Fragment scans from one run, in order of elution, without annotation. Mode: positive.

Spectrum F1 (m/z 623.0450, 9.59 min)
331.9553:7 333.9524:5 351.9610:7 393.9717:15 413.9763:10 415.9701:12 455.9872:17 457.9838:7 475.9950:19 477.9879:36 478.9890:6 540.0063:100 541.0093:11 558.0163:29

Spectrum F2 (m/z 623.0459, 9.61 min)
331.9536:10 351.9572:7 393.9711:12 413.9763:14 415.9718:17 455.9855:18 457.9860:5 475.9939:14 477.9905:55 540.0064:100 541.0123:6 558.0165:37 559.0108:5

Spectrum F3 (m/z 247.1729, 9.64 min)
66.0325:5 83.0616:25 107.0607:16 124.0874:100 148.0864:22 165.1120:9 194.8693:8

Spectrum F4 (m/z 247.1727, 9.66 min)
76.9332:4 83.0589:4 107.0613:7 124.0878:100 125.0900:12 148.0873:11 165.1166:6

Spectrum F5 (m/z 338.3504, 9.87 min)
69.0703:84 79.0546:37 81.0698:39 83.0860:100 93.0703:44 95.0857:53 97.0657:46 97.1015:52 100.0756:42 107.0863:34 109.1010:31 111.1170:27 121.1013:44 135.1178:30

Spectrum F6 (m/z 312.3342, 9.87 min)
71.0846:40 74.0620:25 81.0686:24 88.0770:46 95.0852:70 97.1042:38 100.0762:28 102.0916:100 135.1134:26 256.2690:22 268.3040:23

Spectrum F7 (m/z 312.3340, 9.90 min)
69.0722:14 74.0608:24 79.0546:19 86.0606:14 88.0752:100 102.0918:92 116.1072:23 130.1251:12 144.1394:13 158.1521:15 200.1996:16

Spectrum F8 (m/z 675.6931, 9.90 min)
97.1026:5 109.1032:4 128.1082:5 184.1701:5 303.3048:12 321.3164:30 322.3208:7 338.3430:100 339.3465:23

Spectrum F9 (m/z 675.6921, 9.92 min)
97.1019:6 303.3058:14 321.3157:22 322.3183:6 338.3423:100 339.3463:26

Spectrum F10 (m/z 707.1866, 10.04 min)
148.0109:34 225.0449:41 285.0109:54 301.0550:38 355.0714:46 356.0684:100 357.0646:51 359.0272:44 360.3253:35 371.0992:37 372.0997:34 705.4059:34

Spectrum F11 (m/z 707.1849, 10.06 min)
190.9020:46 223.0644:61 227.0375:45 299.0707:68 300.0677:50 355.0659:56 357.0651:100 358.0623:51 361.0257:57 372.1052:66 373.0995:65 374.0988:51 430.0900:44 431.0898:71

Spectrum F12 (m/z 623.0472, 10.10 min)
289.9432:8 329.9603:4 331.9561:9 351.9581:8 393.9682:17 413.9792:11 415.9778:10 455.9886:26 475.9966:23 477.9908:33 478.9868:5 540.0069:100 541.0094:8 558.0162:34

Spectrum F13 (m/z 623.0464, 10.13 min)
331.9541:12 351.9592:13 353.9569:5 393.9683:14 395.9682:5 413.9767:15 415.9736:13 455.9877:23 457.9869:5 475.9976:19 477.9912:46 540.0069:100 541.0034:11 558.0185:31

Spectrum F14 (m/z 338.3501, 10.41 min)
69.0705:97 71.0860:33 81.0695:47 83.0862:100 86.0610:36 93.0706:64 95.0860:53 97.0648:50 97.1012:60 107.0856:54 109.1028:55 111.0815:38 121.1016:61 135.1181:53

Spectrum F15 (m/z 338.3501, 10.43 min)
69.0707:100 79.0547:37 81.0705:31 83.0859:82 93.0703:52 95.0859:50 97.0658:31 97.1018:57 100.0757:44 107.0857:41 109.1021:34 111.0811:29 121.1022:33 149.1326:31

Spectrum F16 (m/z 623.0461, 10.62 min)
123.0434:5 269.9388:6 331.9530:6 351.9649:4 393.9720:14 413.9794:7 415.9709:8 455.9874:17 457.9830:4 475.9937:12 477.9895:32 540.0057:100 541.0080:12 558.0184:26

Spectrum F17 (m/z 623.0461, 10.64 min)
290.9327:5 331.9533:10 353.9591:5 393.9740:20 413.9829:11 415.9754:13 455.9884:17 475.9962:14 477.9895:32 478.9923:7 540.0063:100 541.0101:6 558.0145:33

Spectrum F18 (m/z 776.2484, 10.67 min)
73.0482:14 223.0662:33 281.0519:17 285.0148:23 299.0680:22 355.0718:100 356.0741:21 357.0676:33 359.0274:40 371.1037:48 373.0962:16 429.0872:20 430.0960:19 445.1263:14

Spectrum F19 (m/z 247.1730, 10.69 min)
66.0354:4 80.9482:8 83.0612:12 107.0611:11 124.0870:100 148.0873:29 149.0915:4

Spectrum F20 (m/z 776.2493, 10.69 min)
223.0665:34 285.0147:13 297.0815:17 299.0621:38 355.0709:100 356.0700:47 357.0724:23 359.0268:44 371.1024:69 372.1040:27 429.0904:53 430.1026:22 432.0980:13 445.1229:14

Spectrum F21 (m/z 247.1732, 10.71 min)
76.9371:5 83.0620:9 107.0609:8 124.0871:100 125.0883:14 135.9711:7 148.0881:16

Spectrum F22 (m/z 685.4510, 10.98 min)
123.0437:41 175.0379:35 207.1077:40 216.9225:100 263.0852:34 285.8206:46 313.1784:33 323.1602:42 330.8453:58 342.7794:34 352.8984:35 559.5209:44

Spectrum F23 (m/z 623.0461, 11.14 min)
90.9761:8 125.9924:7 289.9426:8 353.9562:7 393.9698:17 395.9684:8 413.9793:13 415.9806:7 455.9884:19 475.9912:14 477.9883:24 540.0051:100 541.0112:12 558.0200:29

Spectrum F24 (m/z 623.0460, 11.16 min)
216.9224:8 289.9449:8 331.9567:16 393.9723:16 395.9639:7 413.9785:10 415.9717:14 455.9867:16 475.9952:13 477.9889:33 478.9906:9 540.0082:100 541.0055:9 558.0201:30

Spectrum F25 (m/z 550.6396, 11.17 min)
77.9678:83 90.9777:76 184.8871:100 286.9901:75 367.1714:87 483.3492:75

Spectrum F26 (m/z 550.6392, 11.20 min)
90.9777:99 132.9877:72 158.9642:68 206.8943:100 216.9271:71 218.9223:82 267.1258:91 390.1172:71 548.3548:79

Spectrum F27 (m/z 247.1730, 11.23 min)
66.0350:5 107.0605:12 124.0873:100 125.0920:6 148.0872:28 165.1129:6

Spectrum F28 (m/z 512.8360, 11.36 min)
80.9488:96 82.9444:25 90.9773:100 107.9665:39 123.0419:19 132.9867:18 142.9393:42 158.9649:51 184.8910:36 216.9228:66 218.9199:29 226.9518:55 242.8510:17 252.8745:18

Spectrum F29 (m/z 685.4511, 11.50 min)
80.9487:73 216.9247:100 218.9209:71 226.9532:97 251.1292:58 284.8120:45 296.8650:48 519.2637:42 683.3237:41

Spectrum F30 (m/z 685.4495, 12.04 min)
90.9800:24 162.9971:23 193.0842:28 208.8869:29 216.9252:100 218.9200:30 226.9489:64 242.9402:17 284.8131:21 299.9810:17 309.9992:19 683.5877:18

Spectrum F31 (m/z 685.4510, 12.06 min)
90.9764:35 107.9692:48 158.9662:49 216.9249:63 218.9186:43 226.9545:100 325.1604:23 335.1422:32 343.2300:23

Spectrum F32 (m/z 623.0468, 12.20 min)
80.9485:18 90.9790:16 158.9648:19 216.9238:17 226.9512:24 393.9692:24 413.9760:17 415.9715:18 455.9834:11 475.9901:20 477.9962:22 540.0067:100 541.0106:15 558.0091:30

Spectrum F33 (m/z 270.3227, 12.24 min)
80.9476:8 85.1004:7 102.1275:10 107.0617:21 124.0867:12 133.9299:10 148.0894:21 158.2006:8 172.0922:9 186.2227:100 187.2280:19 189.1112:18 230.1400:30 256.2587:10

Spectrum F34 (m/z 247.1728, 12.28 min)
66.0341:5 83.0601:7 107.0607:10 124.0875:100 125.0905:10 148.0875:16 165.1142:9

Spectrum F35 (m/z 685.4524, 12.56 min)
90.9789:21 158.9667:32 216.9219:100 218.9266:19 226.9515:79 232.8995:18 242.9221:17 293.1310:16 342.8653:18 352.8906:18 543.4865:17 683.6387:24

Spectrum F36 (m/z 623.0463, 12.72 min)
80.9473:10 90.9756:19 158.9643:14 216.9254:17 218.9217:18 226.9527:16 331.9582:12 352.9039:11 413.9792:15 455.9894:19 475.9937:20 477.9892:40 540.0085:100 558.0158:36

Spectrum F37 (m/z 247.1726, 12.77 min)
66.0357:5 83.0608:7 107.0614:12 124.0872:100 125.0900:5 148.0877:13 165.1145:5

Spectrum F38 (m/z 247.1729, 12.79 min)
83.0610:10 107.0608:14 124.0873:100 125.0911:7 148.0876:15

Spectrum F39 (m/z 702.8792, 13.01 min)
90.9774:6 158.9667:22 200.9565:9 216.9219:19 226.9537:100 280.9030:7 294.9414:10 352.8889:5 362.9239:14 456.0854:7

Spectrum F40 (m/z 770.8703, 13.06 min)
90.9760:7 211.0022:6 216.9227:19 226.9522:100 228.9560:8 283.1141:6 294.9451:8 336.9201:7 362.9288:27 369.0123:6 402.8174:6 430.9164:14 472.9006:7

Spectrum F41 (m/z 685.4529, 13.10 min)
80.9486:11 90.9798:26 158.9638:35 200.9540:19 206.9004:11 216.9226:57 217.9361:14 218.9242:25 226.9527:100 227.9553:12 284.9131:10 352.9010:12 378.0967:12 410.8409:10

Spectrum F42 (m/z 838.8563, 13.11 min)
158.9651:8 216.9247:17 226.9525:100 227.9511:9 294.9382:16 362.9268:75 410.8514:9 420.8896:9 422.8867:9 430.9131:74 459.8530:9 498.9037:10 562.8162:9 634.8785:9

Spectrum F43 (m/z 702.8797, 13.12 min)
158.9634:13 226.9533:100 362.9266:25 430.9200:10

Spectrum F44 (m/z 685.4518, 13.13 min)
90.9782:50 158.9638:100 159.9648:16 200.9518:55 216.9249:84 218.9177:85 226.9526:99 280.8966:19 352.8997:24 379.9933:16 394.8863:18 410.8575:29 411.8735:21

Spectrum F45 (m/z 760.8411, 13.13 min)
158.9642:25 200.9543:10 216.9214:47 218.9221:26 226.9519:100 268.9330:6 286.9031:6 352.8965:42 354.8936:13 362.9284:34 420.8837:14 422.8931:9 488.8780:12 558.8571:7

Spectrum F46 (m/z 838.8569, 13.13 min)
64.9774:6 90.9776:10 158.9628:16 200.9568:7 226.9513:100 227.9576:6 294.9398:12 362.9268:73 363.9277:6 430.9138:89 431.9158:14 498.9015:15 499.9057:6 566.8938:17

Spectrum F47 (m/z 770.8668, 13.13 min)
158.9659:6 226.9527:100 227.9577:5 294.9427:6 362.9284:48 430.9121:25

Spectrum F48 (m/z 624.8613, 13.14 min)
158.9647:5 216.9222:11 226.9523:15 540.0079:12 622.0290:100 623.0344:18

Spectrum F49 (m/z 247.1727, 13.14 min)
83.0610:7 107.0613:11 124.0875:100 125.0905:6 148.0872:19

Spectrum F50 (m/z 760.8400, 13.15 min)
158.9640:11 200.9569:8 216.9244:24 218.9204:12 226.9528:100 294.9404:9 336.9277:5 352.8981:20 354.8964:10 362.9291:16 404.9183:5 420.8843:24 422.8893:6 430.9089:12

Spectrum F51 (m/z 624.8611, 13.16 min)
158.9639:8 216.9230:10 226.9523:21 540.0068:11 622.0298:100 623.0342:18

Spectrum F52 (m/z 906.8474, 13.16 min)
124.0866:9 158.9643:15 226.9531:100 247.1680:16 294.9413:14 336.9269:7 362.9264:78 363.9354:7 430.9141:66 498.9006:33 499.9117:6 566.8928:20 634.8726:8 702.8531:6

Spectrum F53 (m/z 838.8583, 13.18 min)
158.9662:9 226.9526:90 294.9434:13 362.9276:66 430.9157:100 431.9118:7 498.9030:15 566.8866:14 634.8777:8

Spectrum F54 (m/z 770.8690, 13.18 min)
90.9773:7 158.9648:17 226.9524:100 227.9555:7 294.9407:11 362.9256:39 430.9145:30 498.8947:9

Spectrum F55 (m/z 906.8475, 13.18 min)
90.9779:7 158.9663:15 216.9240:10 226.9537:54 227.9564:7 247.1666:15 294.9362:9 362.9276:77 430.9147:100 498.9025:47 566.8854:30 634.8754:14 702.8666:9 838.8409:6

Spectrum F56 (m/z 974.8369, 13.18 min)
158.9652:19 226.9519:57 294.9411:6 362.9264:57 430.9140:100 431.9083:7 498.9048:21 499.9034:7 504.8553:6 566.8915:48 567.8914:7 634.8843:8 702.8641:21 703.8772:7

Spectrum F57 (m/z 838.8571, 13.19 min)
90.9782:5 158.9645:13 200.9539:5 226.9532:100 294.9389:19 362.9286:65 363.9281:6 430.9139:69 431.9169:6 498.9029:17 566.8879:15 634.8784:6

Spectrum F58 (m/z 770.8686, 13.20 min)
158.9651:11 226.9525:100 294.9384:9 362.9258:43 430.9137:23 566.8882:6

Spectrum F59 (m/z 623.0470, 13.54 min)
331.9541:7 351.9593:7 353.9568:5 393.9719:15 413.9763:10 415.9720:11 455.9865:19 457.9857:6 475.9944:15 477.9886:37 478.9872:5 540.0050:100 541.0076:11 558.0159:30

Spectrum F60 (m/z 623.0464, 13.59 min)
331.9523:8 351.9625:8 393.9706:19 395.9669:5 413.9770:10 415.9713:10 455.9893:15 457.9822:5 475.9937:20 477.9904:34 540.0070:100 541.0081:11 558.0177:33 559.0214:7

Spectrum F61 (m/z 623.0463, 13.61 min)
289.9432:5 290.9266:5 331.9547:6 351.9605:6 393.9716:15 413.9781:9 415.9714:10 455.9874:15 457.9843:6 475.9934:14 477.9886:29 540.0059:100 541.0074:9 558.0175:31

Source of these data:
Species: Homo sapiens
Instrument: maXis
Preparation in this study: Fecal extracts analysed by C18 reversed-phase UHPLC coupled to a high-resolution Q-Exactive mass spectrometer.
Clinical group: Crohn's disease
Material: feces
Title: IBD Severity Part 2 Human Samples
Accession: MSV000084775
